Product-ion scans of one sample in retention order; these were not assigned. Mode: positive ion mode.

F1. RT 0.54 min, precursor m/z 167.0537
very strong | 167.0566
strong | 84.9586
medium | 142.9740 150.0942
weak | 143.9861 102.9716 121.0424 162.0073 156.9789 85.9419 143.9615

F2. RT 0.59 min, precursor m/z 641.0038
very strong | 462.8285 585.8986 639.3347 204.9723 204.0294 212.9151 373.9636 485.8884 607.8474 562.0184
strong | 207.0622 512.4796 478.0676 578.2653 395.0690 622.0263 436.9537 604.0316 378.0598 623.0734

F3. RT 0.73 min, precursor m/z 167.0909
very strong | 120.0805
medium | 121.0835
weak | 167.0888 103.0539 131.0478

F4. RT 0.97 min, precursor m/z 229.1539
very strong | 204.9704 181.9527
strong | 186.9566 194.0889 186.9882 128.9880 164.9792 154.0884 201.9292
medium | 119.9710 165.0890 218.8890 147.9551 206.9657 209.9781 182.1218 204.0311 129.1001

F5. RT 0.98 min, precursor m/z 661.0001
very strong | 491.8300 627.2941 352.9845 578.4550 640.9846
strong | 601.0012 420.9974 508.7282 561.8900 660.9978 618.5960 133.0641 581.0936 359.8105 364.9314 442.8602 419.3004 433.7129 466.0217 539.4732 594.2560 240.9089

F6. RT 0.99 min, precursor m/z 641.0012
very strong | 641.0042
strong | 562.0261 257.1104 561.3330 620.7057 491.9922 576.2028 332.9568 563.0045 519.9921 524.0488 376.7289 582.0089 622.0071 219.9712 301.1489 491.7550 228.9520 388.9848 604.0526 638.8347 249.9283

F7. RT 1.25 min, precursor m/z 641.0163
very strong | 497.0816 230.9101 572.9547 393.3022 602.0332
strong | 501.4082 429.6793 441.3016 446.7112 554.1910 605.9638 310.0217 614.6606 268.9809 264.9357 381.8836 541.0872 601.9839 606.8094 619.9941 622.0172 211.1664

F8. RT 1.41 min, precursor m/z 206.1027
very strong | 188.0701
strong | 146.0573
medium | 118.0637
weak | 163.9348 189.0686 83.0882 188.0435 145.0840 183.9173 118.0373 135.9357 188.1768 170.0569 117.0486 195.0269 200.9423 186.9490 132.0698 159.0768 184.1326 146.9614 130.0687

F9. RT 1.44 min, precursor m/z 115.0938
very strong | 90.9476
medium | 79.0539 108.9576 91.9465

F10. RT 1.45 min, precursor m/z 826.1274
very strong | 622.0308
medium | 205.0939 188.0684 780.4559 623.0450
weak | 540.0054 466.7198 230.9356 718.8410 748.0754 144.0761 146.0616 220.9364 571.6148 203.9533 534.6146 269.9378 617.9414 761.9651 289.9406 756.9650 769.0132

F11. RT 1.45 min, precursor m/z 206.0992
very strong | 188.0694
strong | 146.0595
medium | 189.0728
weak | 118.0654 159.0925 171.0636 132.0779 179.9484 130.0669 189.0378 115.0542 144.0417 147.0767 142.0605 206.0990 133.0862 143.0713 146.9634 147.0576 144.0797 188.0316

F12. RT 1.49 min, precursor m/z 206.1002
very strong | 188.0704
medium | 146.0621 189.0729 118.0666
weak | 159.0896 144.0782 170.0561 147.0626 159.0072 160.0804 142.0659 115.0513 189.0973 190.9691

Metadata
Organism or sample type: Homo sapiens
Instrument: maXis impact HD
Study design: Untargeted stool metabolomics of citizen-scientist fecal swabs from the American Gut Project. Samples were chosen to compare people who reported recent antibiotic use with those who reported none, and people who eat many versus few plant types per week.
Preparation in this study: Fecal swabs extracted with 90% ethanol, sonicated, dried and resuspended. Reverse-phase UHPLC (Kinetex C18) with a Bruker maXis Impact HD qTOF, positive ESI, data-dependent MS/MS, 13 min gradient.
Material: stool (fecal swab)
Method: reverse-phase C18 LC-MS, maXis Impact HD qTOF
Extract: 90% ethanol-water
Study: American Gut Phase 1 - Metabolomics
Keywords: human, stool, fecal, metabolome
